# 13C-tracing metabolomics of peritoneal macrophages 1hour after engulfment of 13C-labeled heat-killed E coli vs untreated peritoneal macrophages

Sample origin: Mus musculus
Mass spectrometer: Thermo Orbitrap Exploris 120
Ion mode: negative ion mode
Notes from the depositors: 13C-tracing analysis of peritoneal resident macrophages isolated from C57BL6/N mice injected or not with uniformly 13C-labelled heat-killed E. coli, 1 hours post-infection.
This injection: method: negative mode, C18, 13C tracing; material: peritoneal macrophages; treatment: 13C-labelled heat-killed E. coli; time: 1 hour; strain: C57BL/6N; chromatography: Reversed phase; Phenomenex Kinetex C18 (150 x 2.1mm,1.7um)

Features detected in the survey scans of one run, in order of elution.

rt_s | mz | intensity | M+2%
33 | 507.234 | 1.2e5 | -
33 | 313.044 | 9.9e4 | -
33 | 445.016 | 9.7e4 | -
33 | 257.103 | 9.6e4 | -
33 | 237.942 | 9.4e4 | -
33 | 147.030 | 9.4e5 | -
33 | 164.840 | 8.1e5 | -
33 | 129.019 | 7.9e5 | -
33 | 117.019 | 6.8e5 | -
33 | 640.140 | 5.8e5 | -
33 | 251.063 | 5.6e5 | -
33 | 389.060 | 5.6e5 | -
33 | 326.989 | 5.3e5 | -
33 | 342.060 | 4.4e5 | -
33 | 161.046 | 4.3e5 | -
33 | 289.033 | 3.8e5 | -
33 | 231.087 | 3.1e5 | -
33 | 215.067 | 3.1e5 | -
33 | 282.963 | 3.0e5 | -
33 | 245.103 | 2.7e5 | -
33 | 333.059 | 2.5e5 | -
33 | 189.863 | 2.5e5 | -
33 | 166.837 | 2.4e5 | -
33 | 266.005 | 2.2e5 | -
33 | 248.053 | 2.2e5 | -
33 | 159.066 | 2.0e5 | -
33 | 224.843 | 1.8e5 | -
33 | 274.105 | 1.8e5 | -
33 | 282.953 | 1.8e5 | -
33 | 303.083 | 1.8e5 | -
33 | 227.838 | 1.8e5 | -
33 | 346.993 | 1.6e5 | -
33 | 116.035 | 1.5e5 | -
33 | 542.957 | 1.5e5 | -
33 | 112.040 | 1.4e5 | -
33 | 273.098 | 1.4e5 | -
33 | 201.077 | 1.4e5 | -
33 | 275.017 | 1.4e5 | -
33 | 343.020 | 1.3e5 | -
33 | 364.945 | 1.3e5 | -
33 | 217.072 | 1.3e5 | -
33 | 192.959 | 1.3e5 | -
33 | 234.029 | 1.2e5 | -
33 | 178.054 | 1.1e5 | -
33 | 706.717 | 1.1e5 | -
33 | 406.075 | 1.1e5 | -
33 | 344.969 | 9.7e4 | -
33 | 266.968 | 1.0e6 | -
33 | 162.842 | 9.1e5 | -
33 | 126.965 | 8.5e5 | -
33 | 197.895 | 8.2e5 | -
33 | 244.023 | 7.1e5 | -
33 | 105.019 | 7.0e5 | -
33 | 356.999 | 6.8e5 | -
33 | 165.040 | 6.1e5 | -
33 | 88.040 | 5.8e5 | -
33 | 167.834 | 5.8e5 | -
33 | 92.928 | 5.1e5 | -
33 | 322.045 | 4.8e5 | -
33 | 98.974 | 4.5e5 | -
33 | 173.009 | 4.3e5 | -
33 | 217.083 | 4.2e5 | -
33 | 94.925 | 3.6e5 | -
33 | 166.835 | 3.5e5 | -
33 | 102.056 | 3.5e5 | -
33 | 445.053 | 3.5e5 | -
33 | 150.059 | 3.5e5 | -
33 | 173.046 | 3.4e5 | -
33 | 422.071 | 3.4e5 | -
33 | 230.007 | 3.2e5 | -
33 | 332.059 | 3.1e5 | -
33 | 178.884 | 3.1e5 | -
33 | 225.841 | 3.1e5 | -
33 | 236.078 | 3.0e5 | -
33 | 290.088 | 3.0e5 | -
33 | 267.072 | 2.9e5 | -
33 | 219.087 | 2.9e5 | -
33 | 85.029 | 2.8e5 | -
33 | 198.893 | 2.8e5 | -
33 | 110.985 | 2.7e5 | -
33 | 71.014 | 2.6e5 | -
33 | 213.017 | 2.4e5 | -
33 | 99.926 | 2.4e5 | -
33 | 171.041 | 2.3e5 | -
33 | 164.838 | 2.3e5 | -
33 | 138.890 | 2.3e5 | -
33 | 111.009 | 2.1e5 | -
33 | 203.093 | 2.1e5 | -
33 | 326.039 | 2.0e5 | -
33 | 205.072 | 2.0e5 | -
33 | 155.012 | 1.9e5 | -
33 | 147.959 | 1.9e5 | -
33 | 225.110 | 1.9e5 | -
33 | 331.055 | 1.9e5 | -
33 | 260.089 | 1.9e5 | -
33 | 189.052 | 1.8e5 | -
33 | 646.696 | 1.8e5 | -
33 | 412.882 | 1.7e5 | -
33 | 219.062 | 1.6e5 | -
33 | 131.035 | 1.5e5 | -
33 | 93.021 | 1.5e5 | -
33 | 144.870 | 1.4e5 | -
33 | 166.975 | 1.4e5 | -
33 | 72.993 | 1.4e5 | -
33 | 254.913 | 1.3e5 | -
33 | 322.078 | 1.3e5 | -
33 | 268.983 | 1.2e5 | -
33 | 163.025 | 1.2e5 | -
33 | 258.038 | 1.2e5 | -
33 | 82.972 | 1.1e5 | -
33 | 190.036 | 1.1e5 | -
33 | 249.979 | 1.1e5 | -
33 | 186.041 | 1.1e5 | -
33 | 140.986 | 1.1e5 | -
33 | 95.952 | 9.7e4 | -
34 | 155.866 | 8.7e5 | -
34 | 421.006 | 8.3e5 | -
34 | 347.040 | 6.0e5 | -
34 | 208.986 | 5.8e5 | -
34 | 154.928 | 5.6e5 | -
34 | 425.081 | 5.1e5 | -
34 | 287.052 | 4.6e5 | -
34 | 288.778 | 3.8e5 | -
34 | 226.012 | 3.8e5 | -
34 | 367.068 | 3.1e5 | -
34 | 188.866 | 3.1e5 | -
34 | 158.939 | 2.9e5 | -
34 | 379.972 | 2.8e5 | -
34 | 167.837 | 2.8e5 | -
34 | 211.001 | 2.8e5 | -
34 | 314.905 | 2.7e5 | -
34 | 124.991 | 2.6e5 | -
34 | 288.998 | 2.5e5 | -
34 | 169.834 | 2.5e5 | -
34 | 156.925 | 2.5e5 | -
34 | 212.023 | 2.5e5 | -
34 | 193.035 | 2.5e5 | -
34 | 406.018 | 2.4e5 | -
34 | 80.975 | 2.3e5 | -
34 | 206.870 | 2.3e5 | -
34 | 158.925 | 2.2e5 | -
34 | 122.976 | 2.2e5 | -
34 | 178.894 | 2.1e5 | -
34 | 290.775 | 1.9e5 | -
34 | 208.867 | 1.9e5 | -
34 | 287.841 | 1.9e5 | -
34 | 203.056 | 1.8e5 | -
34 | 112.955 | 1.6e5 | -
34 | 326.065 | 1.5e5 | -
34 | 162.839 | 1.5e5 | -
34 | 198.918 | 1.5e5 | -
34 | 178.940 | 1.5e5 | -
34 | 111.020 | 1.4e5 | -
34 | 119.035 | 1.4e5 | -
34 | 215.869 | 1.3e5 | -
34 | 154.975 | 1.3e5 | -
34 | 159.030 | 1.2e5 | -
34 | 239.034 | 9.5e4 | -
34 | 201.071 | 9.5e4 | -
34 | 342.000 | 7.6e5 | -
34 | 203.067 | 6.4e5 | -
34 | 243.968 | 4.8e5 | -
34 | 350.109 | 4.4e5 | -
34 | 87.009 | 4.3e5 | -
34 | 231.099 | 4.0e5 | -
34 | 302.055 | 2.9e5 | -
34 | 366.104 | 2.6e5 | -
34 | 92.034 | 2.2e5 | -
34 | 142.999 | 2.1e5 | -
34 | 173.057 | 2.0e5 | -
34 | 242.991 | 1.9e5 | -
34 | 210.983 | 1.8e5 | -
34 | 179.892 | 1.7e5 | -
34 | 477.949 | 1.6e5 | -
34 | 304.061 | 1.5e5 | -
34 | 286.969 | 1.5e5 | -
34 | 307.075 | 1.3e5 | -
34 | 460.028 | 1.3e5 | -
34 | 112.937 | 1.1e5 | -
34 | 160.842 | 1.1e5 | -
34 | 251.989 | 9.9e4 | -
34 | 201.052 | 9.8e4 | -
34 | 426.022 | 9.7e4 | -
34 | 303.141 | 8.6e5 | -
34 | 404.053 | 6.4e5 | -
34 | 216.928 | 4.2e5 | -
34 | 110.976 | 3.4e5 | -
34 | 309.087 | 3.2e5 | -
34 | 401.117 | 3.1e5 | -
34 | 539.949 | 3.0e5 | -
34 | 352.082 | 3.0e5 | -
34 | 120.032 | 3.0e5 | -
34 | 311.093 | 2.7e5 | -
34 | 183.016 | 2.0e5 | -
34 | 211.929 | 1.6e5 | -
34 | 280.036 | 1.2e5 | -
34 | 198.899 | 1.1e5 | -
34 | 286.843 | 1.1e5 | -
34 | 180.900 | 1.1e5 | -
34 | 313.100 | 9.7e4 | -
